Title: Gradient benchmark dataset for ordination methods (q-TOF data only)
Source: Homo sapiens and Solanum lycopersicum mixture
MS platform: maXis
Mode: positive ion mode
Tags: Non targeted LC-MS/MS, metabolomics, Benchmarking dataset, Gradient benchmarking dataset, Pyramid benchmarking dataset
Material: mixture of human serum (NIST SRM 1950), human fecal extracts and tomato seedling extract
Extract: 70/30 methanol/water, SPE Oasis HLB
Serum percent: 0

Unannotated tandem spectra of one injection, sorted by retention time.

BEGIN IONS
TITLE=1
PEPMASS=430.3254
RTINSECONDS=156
100.074 22
119.086 17
128.069 206
140.106 26
147.115 16
156.100 36
161.132 63
255.209 52
273.222 60
430.331 999
END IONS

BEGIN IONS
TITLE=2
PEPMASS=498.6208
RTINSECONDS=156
89.056 348
102.066 191
117.091 241
133.085 999
134.090 251
177.111 582
305.158 157
393.207 262
437.239 174
481.263 266
END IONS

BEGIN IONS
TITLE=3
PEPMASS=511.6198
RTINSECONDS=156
89.058 241
133.085 999
134.089 130
177.111 831
221.137 238
251.082 175
349.184 188
367.142 197
437.235 145
481.261 190
END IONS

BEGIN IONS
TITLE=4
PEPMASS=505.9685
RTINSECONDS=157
87.043 197
89.058 545
102.065 98
131.072 168
133.085 999
177.112 476
221.135 116
273.224 135
283.174 111
309.085 189
END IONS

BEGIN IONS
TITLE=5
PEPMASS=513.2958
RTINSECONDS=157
89.058 347
133.085 999
177.111 497
283.179 117
287.144 119
367.143 750
368.146 349
393.205 208
437.234 134
481.271 163
END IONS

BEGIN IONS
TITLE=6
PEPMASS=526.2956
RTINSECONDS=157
89.058 214
133.085 999
177.111 866
221.137 257
236.106 339
251.079 346
294.111 574
295.113 268
400.152 232
401.182 343
END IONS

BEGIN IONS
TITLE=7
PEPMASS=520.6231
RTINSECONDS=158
89.059 289
107.048 376
133.085 867
177.111 455
188.070 212
221.137 115
236.107 431
294.112 999
295.119 115
400.153 499
END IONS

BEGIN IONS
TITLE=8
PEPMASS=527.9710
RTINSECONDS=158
89.059 392
102.067 144
133.084 999
177.111 548
221.140 133
393.212 177
401.188 248
437.235 152
481.258 161
525.287 150
END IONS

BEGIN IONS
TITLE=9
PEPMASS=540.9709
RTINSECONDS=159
89.057 273
133.085 999
144.074 323
166.088 178
177.111 928
188.104 156
196.086 243
221.140 245
251.080 261
277.095 166
END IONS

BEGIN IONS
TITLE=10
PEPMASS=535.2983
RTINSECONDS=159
89.058 264
102.067 77
133.084 999
174.072 79
177.112 558
178.115 75
221.138 86
239.145 74
283.172 105
302.988 133
END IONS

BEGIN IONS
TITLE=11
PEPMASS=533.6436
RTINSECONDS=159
89.059 246
102.065 104
131.067 53
133.085 999
177.112 536
188.074 84
221.138 98
239.150 68
302.987 182
348.978 145
END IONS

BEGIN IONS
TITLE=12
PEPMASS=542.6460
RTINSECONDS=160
89.058 382
102.066 125
133.085 999
177.112 601
221.136 224
349.184 96
393.210 105
437.236 138
481.260 140
525.288 133
END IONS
